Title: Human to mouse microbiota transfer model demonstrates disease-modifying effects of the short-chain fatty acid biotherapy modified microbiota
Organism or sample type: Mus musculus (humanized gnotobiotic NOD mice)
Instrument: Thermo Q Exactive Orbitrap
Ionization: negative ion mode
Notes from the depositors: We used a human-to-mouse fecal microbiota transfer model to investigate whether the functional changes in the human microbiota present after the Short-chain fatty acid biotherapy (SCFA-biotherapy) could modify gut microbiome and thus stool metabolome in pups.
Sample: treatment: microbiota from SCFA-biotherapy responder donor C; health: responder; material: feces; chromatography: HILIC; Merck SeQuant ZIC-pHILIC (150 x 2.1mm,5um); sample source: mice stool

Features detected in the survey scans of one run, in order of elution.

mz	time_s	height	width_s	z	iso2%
188.9952	771	3.2e5	15	-	-
391.0761	771	2.4e5	12	-	-
154.0145	771	1.6e6	27	-	-
258.1821	771	5.8e5	18	-	-
306.0573	771	2.7e5	8	-	-
148.0767	772	4.4e5	16	-	-
173.0647	772	4.1e5	26	-	-
159.0299	772	3.6e5	19	-	-
224.0674	772	3.1e5	15	-	-
368.0980	772	3.0e5	23	-	-
325.0787	772	2.5e5	11	-	-
129.0193	773	1.1e6	43	-	-
154.0620	773	7.8e5	32	-	-
246.0616	773	4.5e5	17	-	-
303.0913	773	2.7e5	23	-	-
144.0301	773	2.6e5	23	-	-
118.0509	773	2.4e5	47	-	-
238.0932	774	3.6e5	14	-	-
162.0771	775	7.7e5	16	-	-
284.0753	775	7.4e5	52	-	-
357.0763	775	3.8e5	24	-	-
126.9049	775	3.2e5	19	-	-
218.1033	775	2.7e5	46	-	-
273.1209	775	2.6e5	25	-	-
405.0707	776	1.5e6	116	-	-
197.0679	776	3.6e5	18	-	-
330.1308	776	2.7e5	61	-	-
515.3276	776	2.6e5	48	-	-
291.0713	776	2.5e5	55	-	-
190.0720	777	1.3e6	24	-	-
288.1222	777	6.9e5	38	-	-
232.0935	777	3.3e5	36	-	-
135.0563	777	2.6e5	13	-	-
317.0770	777	2.4e5	23	-	-
270.0978	777	2.4e5	25	-	-
222.9148	778	4.3e5	106	-	-
433.1138	778	3.3e5	15	-	-
429.1509	778	2.8e5	26	-	-
545.1715	779	1.1e6	17	-	-
185.0127	779	6.1e5	12	-	-
307.0966	779	4.5e5	19	-	-
121.0406	779	3.2e5	20	-	-
165.0668	779	3.2e5	30	-	-
539.1035	779	2.8e5	33	-	-
287.0764	780	1.5e6	37	-	-
253.0930	780	1.2e6	43	-	-
282.1093	780	1.1e6	22	1	-
245.1141	780	1.0e6	74	-	-
348.0811	780	7.3e5	16	-	-
222.0983	780	6.5e5	13	-	-
451.3285	780	5.9e5	137	-	-
359.0901	780	3.8e5	14	-	-
384.1653	780	3.6e5	14	-	-
189.0029	780	3.4e5	14	-	-
328.1024	780	2.7e5	18	-	-
267.0722	781	2.6e6	45	-	-
258.0730	781	2.4e6	17	-	-
343.0311	781	1.8e6	15	1	-
362.1832	781	1.8e6	18	1	-
181.0699	781	1.7e6	18	1	-
239.0561	781	1.4e6	18	1	-
190.0937	781	9.6e5	16	-	-
339.0958	781	9.3e5	19	-	-
319.1153	781	7.8e5	26	-	-
123.0562	781	7.5e5	16	-	-
366.1148	781	5.1e5	14	-	-
308.0128	781	5.0e5	16	-	-
306.1197	781	4.6e5	122	-	-
228.0512	781	3.8e5	25	-	-
177.0667	781	3.7e5	18	-	-
341.0927	781	3.0e5	31	-	-
252.1090	781	2.9e5	26	-	-
213.0879	782	1.5e6	18	1	-
242.0411	782	1.1e6	16	-	-
325.1003	782	1.1e6	19	-	-
365.0129	782	5.2e5	14	-	-
289.0696	782	5.1e5	23	-	-
280.0554	782	4.5e5	16	-	-
151.0400	782	3.1e5	12	-	-
197.0454	783	2.0e6	21	1	-
328.1334	783	4.7e5	17	-	-
386.1319	783	3.7e5	36	-	-
229.1304	783	3.6e5	13	-	-
159.0662	783	3.4e5	22	-	-
546.1754	783	2.9e5	14	-	-
212.0757	783	2.5e5	18	-	-
242.0668	784	8.2e5	57	-	-
204.0513	784	5.3e5	19	-	-
492.1829	784	5.3e5	20	1	-
140.9656	784	2.5e5	102	-	-
239.0769	785	4.0e5	56	-	-
94.9805	786	1.9e6	13	-	-
258.1085	786	7.8e5	16	-	-
211.0012	786	3.4e5	13	-	-
201.0404	787	1.2e6	20	-	-
296.0877	788	6.1e5	21	-	-
145.0617	788	5.3e5	22	-	-
161.0566	788	2.9e5	42	-	-
201.0880	788	2.5e5	33	-	-
313.0984	789	4.5e5	18	-	-
202.0829	789	3.1e5	24	-	-
223.0226	789	2.5e5	14	-	-
182.9967	790	1.5e6	21	-	-
164.0389	790	7.0e5	17	-	-
406.0741	790	3.3e5	95	-	-
180.9812	791	2.5e6	15	-	-
285.1087	791	4.6e5	35	-	-
209.0454	792	9.3e5	19	1	-
256.0593	792	9.1e5	16	-	-
334.0774	792	8.7e5	38	-	-
411.0580	792	6.9e5	22	-	-
87.0085	792	2.5e5	9	-	-
293.0452	792	2.4e5	13	-	-
401.1586	792	2.4e5	10	-	-
305.0876	792	1.8e6	27	1	-
202.0721	792	1.5e6	46	-	-
677.2136	792	9.9e5	15	1	-
403.1031	792	7.0e5	18	1	-
725.1928	792	6.1e5	22	1	-
214.0720	792	5.6e5	73	-	-
234.0616	792	3.7e5	33	-	-
338.1101	792	2.5e5	24	-	-
385.0927	793	1.2e6	20	1	-
256.0940	793	4.8e5	27	-	-
377.1072	793	4.6e5	17	-	-
229.0828	793	4.5e5	79	-	-
283.0787	793	3.9e5	17	-	-
304.1038	794	1.1e6	36	-	-
244.0461	795	9.7e5	14	-	-
314.0713	796	4.5e5	25	-	-
229.0353	796	3.3e5	33	-	-
594.1543	796	3.3e5	20	-	-
221.0125	797	5.0e5	17	-	-
397.1600	797	3.1e5	18	-	-
287.0892	797	2.3e5	36	-	-
232.0825	798	5.9e5	86	-	-
194.0325	798	2.8e5	23	-	-
593.1504	799	9.5e5	21	-	-
173.0930	799	6.4e5	23	-	-
340.1141	799	2.5e5	31	-	-
318.1306	800	1.1e6	40	-	-
174.0771	800	1.1e6	19	-	-
315.0946	800	4.0e5	22	-	-
309.1019	801	1.2e6	22	1	-
203.0673	801	9.8e5	17	-	-
201.1244	801	7.4e5	16	-	-
335.1229	801	4.8e5	14	-	-
113.0355	801	4.6e5	19	-	-
330.0805	802	1.4e6	21	-	-
285.0844	802	1.2e6	21	-	-
189.0768	802	7.7e5	60	-	-
327.1168	802	4.5e5	31	-	-
236.0573	802	3.3e5	27	-	-
156.9430	803	9.7e5	157	-	-
115.0036	803	4.9e5	25	-	-
234.0442	803	3.7e5	37	-	-
279.0964	803	3.2e5	47	-	-
368.0445	803	4.5e5	23	1	-
137.9866	803	4.0e5	11	-	-
307.0663	803	3.2e5	38	-	-
809.2561	804	7.2e5	17	1	-
366.0457	804	6.0e5	25	-	-
87.0088	804	4.8e5	25	-	-
257.1142	805	2.2e6	43	-	-
247.0823	805	1.3e6	25	-	-
295.1036	805	1.2e6	46	-	-
207.0509	805	4.9e5	49	-	-
713.4730	806	4.5e5	91	-	-
321.1682	806	4.0e5	20	-	-
208.0253	806	3.2e5	16	-	-
418.1465	807	7.2e5	34	-	-
288.0839	807	4.4e5	21	-	-
426.1265	807	3.7e5	27	-	-
235.0460	808	5.0e5	29	-	-
331.0817	808	3.3e5	28	-	-
224.0564	809	2.1e6	48	1	-
364.0491	809	9.9e5	24	-	-
163.0248	809	4.8e5	19	-	-
271.0818	809	2.5e5	49	-	-
359.0750	809	2.4e5	33	-	-
175.0724	810	3.2e5	21	-	-
274.0569	811	3.4e5	28	-	-
273.1458	811	3.4e5	21	-	-
226.0833	812	6.1e5	20	-	-
224.0202	812	4.2e5	25	-	-
94.9805	813	2.0e6	29	-	-
306.1061	813	7.4e5	17	1	-
563.1397	813	6.7e5	19	-	-
941.2971	813	5.2e5	18	-	-
297.1068	813	3.1e5	24	-	-
266.0694	813	2.3e5	19	-	-
271.1299	814	8.3e5	17	-	-
355.1492	814	4.0e5	16	-	-
191.0671	814	3.8e5	28	-	-
187.1087	814	2.3e5	17	-	-
187.0611	814	6.1e5	64	-	-
329.1473	814	3.4e5	17	-	-
318.0652	814	3.2e5	20	-	-
195.0080	815	4.0e5	13	-	-
362.1342	815	3.8e5	15	-	-
407.1576	815	3.1e5	16	-	-
237.1243	815	2.8e5	29	-	-
401.0722	815	2.6e5	27	-	-
470.1465	815	2.5e5	25	-	-
275.1249	816	2.3e6	26	1	5
228.0366	816	1.5e6	20	-	-
185.0125	816	3.1e5	13	-	-
356.1577	816	2.8e5	16	-	-
301.1042	817	2.2e6	28	-	-
252.0626	817	1.2e6	29	-	-
294.0086	817	5.3e5	21	-	-
324.1176	817	3.8e5	17	-	-
241.1305	817	3.2e5	26	-	-
345.1055	817	2.8e5	21	-	-
243.0621	818	3.5e5	23	-	-
377.1188	818	2.6e5	21	-	-
212.0564	819	1.3e6	34	-	-
363.1661	820	8.1e5	16	-	-
302.1070	820	2.9e5	26	-	-
107.0488	820	2.9e5	17	-	-
191.0561	821	2.0e6	37	-	-
272.0891	821	1.3e6	29	-	-
154.0183	821	6.7e5	18	-	-
125.5276	821	2.9e5	30	-	-
122.0862	821	2.4e5	11	-	-
355.1136	822	7.4e5	14	-	-
219.0873	822	3.5e5	33	-	-
174.0407	822	2.6e5	20	-	-
339.1673	822	2.4e5	24	-	-
94.9805	823	2.1e6	6	-	-
358.0553	823	5.0e5	22	-	-
333.1309	823	4.0e5	16	-	-
286.1051	824	7.6e5	24	-	-
250.0450	824	6.7e5	17	-	-
253.1191	824	3.6e5	25	-	-
222.0195	824	3.5e5	17	-	-
205.0352	825	9.1e5	22	-	-
238.0831	825	5.1e5	27	-	-
374.1566	825	4.1e5	24	-	-
266.0279	825	4.0e5	20	-	-
94.0295	825	3.4e5	48	-	-
1073.3388	825	3.4e5	17	-	-
123.0693	825	2.7e5	18	-	-
139.0229	825	9.9e5	33	-	-
346.0558	825	3.1e5	17	-	-
409.1344	826	3.5e5	25	-	-
263.0602	827	1.1e6	52	-	-
258.0732	827	6.9e5	23	-	-
275.0888	828	8.3e5	38	-	-
456.1730	828	3.7e5	21	-	-
258.0615	829	1.2e6	34	-	-
280.1045	829	6.5e5	31	-	-
197.0124	829	5.4e5	15	-	-
267.0295	829	2.9e5	44	-	-
110.9757	829	2.5e5	12	-	-
277.1048	829	2.4e5	22	-	-
239.1148	830	1.1e6	15	1	-
296.0767	830	8.2e5	23	1	-
182.0571	830	4.6e5	25	-	-
152.0352	830	3.4e5	27	-	-
602.1870	830	3.2e5	13	-	-
135.0451	830	2.5e5	27	-	-
343.7317	830	2.4e5	20	-	-
203.1036	831	6.7e5	16	-	-
145.0505	831	3.9e5	75	-	-
206.0668	832	2.8e5	19	-	-
310.0929	833	4.4e5	25	-	-
315.0948	833	4.2e5	22	-	-
415.1756	833	3.6e5	55	-	-
360.1229	833	3.0e5	14	1	-
225.0404	834	2.9e5	25	-	-
271.1129	834	2.5e5	17	-	-
274.0814	835	3.8e5	16	-	-
343.0610	835	3.3e5	24	-	-
292.0906	835	3.1e5	14	-	-
405.1509	836	3.5e5	29	-	-
176.0443	836	2.8e5	15	-	-
270.1095	836	2.0e6	16	-	-
181.0717	836	1.1e6	20	-	-
181.0288	836	5.6e5	25	-	-
516.1008	836	3.6e5	19	-	-
284.0386	838	2.9e5	27	-	-
431.1680	838	2.4e5	24	-	-
350.1580	839	4.2e5	16	-	-
341.1348	839	2.6e5	26	-	-
224.0676	840	8.8e5	16	-	-
371.1575	840	3.7e5	24	-	-
222.0984	842	4.3e5	27	-	-
414.1991	842	4.0e5	17	-	-
335.0923	842	3.8e5	27	-	-
176.0563	843	7.8e5	27	-	-
285.0283	845	2.8e5	18	-	-
161.9992	845	2.4e5	16	-	-
146.0610	847	5.1e5	16	-	-
333.0281	847	4.8e5	17	-	-
173.0454	847	4.2e5	57	-	-
247.1299	847	3.2e5	16	-	-
203.0673	847	1.8e6	17	1	-
190.0509	847	6.5e5	20	-	-
203.0561	847	5.5e5	38	-	-
175.0610	847	4.5e5	66	-	-
313.0561	847	2.5e5	28	-	-
472.1586	848	6.5e5	18	1	-
294.0835	848	3.1e5	27	-	-
273.0735	848	2.7e5	29	-	-
210.0773	848	2.4e5	30	-	-
385.0927	849	2.1e6	23	1	4
202.0355	849	4.4e5	37	-	-
251.1400	849	2.4e5	12	-	-
289.0812	849	2.3e5	12	-	-
267.0985	850	1.7e6	15	1	-
305.0870	850	1.6e6	39	1	-
223.1088	850	1.3e6	14	1	-
231.0984	850	1.0e6	44	1	-
335.1461	850	6.4e5	18	-	-
261.1092	850	6.0e5	25	-	-
209.0665	850	5.1e5	35	-	-
217.1192	850	4.9e5	16	-	-
800.2494	850	2.8e5	18	-	-
403.1029	850	2.8e5	19	-	-
295.1297	851	3.7e5	15	-	-
185.0567	852	3.0e5	20	-	-
467.1397	852	2.7e5	49	-	-
207.9920	854	1.5e6	17	-	-
164.0115	854	1.0e6	16	2	-
196.0539	854	6.0e5	36	-	-
281.1255	854	5.5e5	16	-	-
227.1038	854	2.9e5	94	-	-
329.0302	855	1.8e6	15	1	-
245.0429	855	7.5e5	18	-	-
311.1225	855	4.5e5	16	-	-
259.0570	855	2.5e5	16	-	-
314.0857	856	8.0e5	18	-	-
401.1211	856	2.4e5	21	-	-
248.0773	857	7.9e5	64	-	-
288.1206	857	7.7e5	17	-	-
319.1147	857	5.9e5	22	-	-
157.0141	857	4.4e5	37	-	-
316.1154	858	7.2e5	24	-	-
509.0933	858	6.1e5	24	1	-
164.0479	858	4.9e5	29	-	-
392.1937	858	4.7e5	16	-	-
866.2708	858	3.5e5	15	-	-
215.0673	858	2.8e5	23	-	-
275.0541	858	2.7e5	17	-	-
424.1833	858	2.4e5	19	-	-
487.3053	858	1.6e6	132	1	35
377.1680	858	3.3e5	17	-	-
360.1415	858	3.2e5	23	-	-
336.0726	858	2.5e5	40	-	-
98.9667	859	8.2e5	17	-	-
344.0055	859	8.1e5	16	-	-
269.1142	859	7.8e5	19	-	-
289.0513	859	2.7e5	38	-	-
94.9805	860	2.2e6	38	-	-
96.9697	860	1.8e6	20	-	-
320.0443	860	8.8e5	27	1	-
274.1284	860	4.9e5	17	-	-
131.0460	860	3.3e5	16	-	-
449.1301	860	2.4e5	29	-	-
218.0669	861	1.6e6	50	-	-
328.0900	861	6.5e5	19	-	-
250.0390	861	6.0e5	26	-	-
490.1696	861	4.0e5	15	-	-
250.0931	862	5.6e5	22	-	-
285.1121	862	5.0e5	26	-	-
289.0693	862	4.1e5	17	-	-
146.0670	862	2.8e5	5	-	-
253.0932	863	3.1e5	19	-	-
428.1676	863	2.8e5	13	-	-
464.2149	863	2.4e5	17	-	-
293.0995	864	4.0e5	19	-	-
485.1507	864	3.7e5	59	-	-
284.1051	864	3.5e5	20	-	-
932.2916	864	3.5e5	13	-	-
866.7712	864	2.7e5	19	-	-
138.0672	865	2.4e5	15	-	-
94.9805	866	2.3e6	4	-	-
196.0284	866	1.6e6	26	-	-
170.0457	866	5.6e5	20	-	-
285.0849	866	4.6e5	16	-	-
174.0771	866	4.6e5	39	-	-
470.1437	866	4.3e5	15	-	-
188.0387	866	3.5e5	13	-	-
254.0781	866	3.0e5	33	-	-
230.0668	867	1.6e6	60	-	-
390.0760	867	2.7e5	16	-	-
237.0073	867	2.4e5	16	-	-
144.0665	868	9.8e5	31	-	-
237.0615	868	7.1e5	56	-	-
247.1299	868	3.1e5	10	-	-
382.1978	868	2.8e5	26	-	-
162.0771	868	2.6e5	14	-	-
182.0571	868	4.6e5	15	-	-
167.0349	868	2.7e5	37	-	-
368.1195	868	2.6e5	14	-	-
932.7926	868	2.3e5	25	-	-
389.0731	869	1.5e6	21	-	-
256.0938	869	5.8e5	22	-	-
239.0772	869	4.5e5	47	-	-
